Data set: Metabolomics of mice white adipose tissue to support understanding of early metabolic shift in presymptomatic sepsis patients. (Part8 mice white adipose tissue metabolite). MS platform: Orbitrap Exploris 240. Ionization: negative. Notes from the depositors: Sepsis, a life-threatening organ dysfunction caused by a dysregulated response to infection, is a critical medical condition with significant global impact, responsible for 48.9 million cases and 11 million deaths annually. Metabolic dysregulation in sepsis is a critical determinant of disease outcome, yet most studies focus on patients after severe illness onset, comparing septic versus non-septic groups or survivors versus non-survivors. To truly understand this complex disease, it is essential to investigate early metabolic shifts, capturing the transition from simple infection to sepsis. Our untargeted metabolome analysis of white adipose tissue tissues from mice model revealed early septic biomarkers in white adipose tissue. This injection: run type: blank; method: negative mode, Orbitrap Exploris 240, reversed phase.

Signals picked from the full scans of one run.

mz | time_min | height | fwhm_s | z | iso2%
102.949 | 0.06 | 3.8e5 | 5 | - | -
177.957 | 0.08 | 5.6e5 | 13 | - | -
143.935 | 0.09 | 1.3e5 | 58 | - | -
348.859 | 0.10 | 1.9e5 | 56 | - | -
656.715 | 0.10 | 1.8e5 | 16 | - | -
145.931 | 0.11 | 2.3e6 | 57 | - | -
231.932 | 0.11 | 5.9e5 | 62 | - | -
187.942 | 0.11 | 4.8e5 | 62 | - | -
304.869 | 0.11 | 2.0e5 | 56 | - | -
146.939 | 0.12 | 2.0e6 | 25 | - | -
190.928 | 0.12 | 1.2e6 | 21 | 1 | -
102.949 | 0.12 | 6.2e5 | 6 | - | -
336.859 | 0.12 | 5.1e5 | 14 | 1 | -
136.910 | 0.12 | 2.3e5 | 20 | - | -
465.787 | 0.12 | 1.7e5 | 55 | 1 | -
180.900 | 0.13 | 3.4e5 | 21 | - | -
98.907 | 0.13 | 3.3e5 | 7 | - | -
511.793 | 0.13 | 1.7e5 | 37 | - | -
308.864 | 0.13 | 1.3e5 | 14 | - | -
102.949 | 0.19 | 5.7e5 | 27 | 1 | -
307.856 | 0.19 | 1.8e5 | 57 | - | -
132.868 | 0.20 | 1.8e6 | 24 | - | -
134.865 | 0.20 | 1.7e6 | 23 | - | -
136.863 | 0.20 | 5.9e5 | 22 | - | -
232.764 | 0.20 | 2.6e5 | 14 | - | -
234.761 | 0.20 | 1.7e5 | 13 | - | -
230.766 | 0.20 | 1.5e5 | 14 | - | -
159.869 | 0.20 | 1.2e5 | 31 | - | -
154.947 | 0.24 | 1.7e5 | 51 | - | -
344.866 | 0.25 | 2.1e5 | 46 | - | -
461.795 | 0.25 | 1.3e5 | 44 | - | -
198.936 | 0.26 | 1.0e6 | 52 | - | -
155.874 | 0.26 | 7.8e5 | 27 | - | -
157.872 | 0.26 | 5.1e5 | 32 | - | -
170.941 | 0.32 | 2.9e5 | 52 | - | -
133.907 | 0.36 | 1.3e5 | 14 | - | -
127.870 | 0.49 | 8.9e5 | 20 | - | -
163.941 | 0.61 | 2.2e5 | 54 | - | -
199.899 | 0.64 | 2.1e5 | 50 | - | -
189.871 | 0.64 | 1.5e5 | 43 | - | -
125.873 | 0.65 | 1.4e6 | 18 | 1 | -
137.899 | 0.69 | 6.1e5 | 57 | - | -
100.934 | 0.69 | 4.6e5 | 3 | - | -
129.936 | 0.69 | 3.6e5 | 3 | - | -
116.928 | 0.69 | 2.6e5 | 60 | - | -
187.874 | 0.69 | 2.5e5 | 41 | - | -
153.913 | 0.69 | 1.9e5 | 50 | - | -
173.926 | 0.69 | 1.5e5 | 4 | - | -
144.923 | 0.69 | 1.5e5 | 3 | - | -
235.926 | 0.70 | 2.0e6 | 58 | - | -
207.931 | 0.70 | 8.3e5 | 55 | - | -
179.936 | 0.79 | 1.5e5 | 54 | - | -
133.907 | 0.82 | 1.2e5 | 13 | - | -
197.902 | 0.85 | 6.2e5 | 50 | - | -
123.902 | 0.85 | 1.7e5 | 56 | - | -
223.902 | 0.85 | 1.3e5 | 50 | - | -
225.897 | 0.86 | 2.2e6 | 56 | 1 | 33
215.868 | 0.86 | 2.0e6 | 40 | - | -
135.902 | 0.86 | 2.0e6 | 57 | - | -
125.873 | 0.86 | 1.8e6 | 18 | 1 | 60
217.866 | 0.86 | 1.3e6 | 40 | - | -
205.840 | 0.86 | 6.2e5 | 35 | 1 | 94
100.934 | 0.86 | 3.5e5 | 3 | - | -
163.847 | 0.86 | 2.5e5 | 35 | - | -
219.863 | 0.86 | 2.3e5 | 38 | - | -
161.850 | 0.86 | 2.2e5 | 37 | - | -
209.834 | 0.86 | 2.1e5 | 36 | - | -
129.867 | 0.86 | 1.6e5 | 43 | - | -
233.931 | 0.89 | 1.4e5 | 58 | - | -
102.949 | 0.92 | 3.3e5 | 12 | - | -
68.996 | 0.95 | 2.8e5 | 12 | - | -
362.875 | 0.96 | 1.7e5 | 8 | 1 | -
176.979 | 0.98 | 2.7e5 | 4 | - | -
178.978 | 0.99 | 5.5e7 | 4 | 1 | 1
206.973 | 0.99 | 4.3e7 | 4 | 1 | 2
134.988 | 0.99 | 5.6e6 | 4 | 1 | 1
150.983 | 0.99 | 1.6e6 | 4 | - | -
162.983 | 0.99 | 1.5e6 | 4 | 1 | -
202.079 | 0.99 | 8.7e5 | 5 | 1 | -
246.965 | 0.99 | 8.0e5 | 4 | 1 | -
294.947 | 0.99 | 4.7e5 | 3 | - | -
266.952 | 0.99 | 4.3e5 | 3 | - | -
238.957 | 0.99 | 3.3e5 | 3 | - | -
192.993 | 0.99 | 3.2e5 | 4 | - | -
106.993 | 0.99 | 2.7e5 | 4 | - | -
274.960 | 0.99 | 2.7e5 | 4 | - | -
90.998 | 0.99 | 2.3e5 | 4 | - | -
222.985 | 0.99 | 2.2e5 | 3 | - | -
278.903 | 0.99 | 1.7e5 | 3 | - | -
191.955 | 0.99 | 1.6e5 | 3 | - | -
168.949 | 0.99 | 1.3e5 | 3 | - | -
320.886 | 1.01 | 1.3e5 | 7 | - | -
280.941 | 1.01 | 1.3e5 | 3 | - | -
174.956 | 1.02 | 3.2e6 | 3 | 1 | -
149.937 | 1.02 | 9.0e5 | 3 | - | -
256.955 | 1.02 | 8.8e5 | 7 | - | -
146.923 | 1.02 | 7.1e5 | 4 | - | -
146.961 | 1.02 | 6.1e5 | 4 | - | -
147.921 | 1.02 | 4.9e5 | 4 | - | -
102.933 | 1.02 | 4.5e5 | 4 | - | -
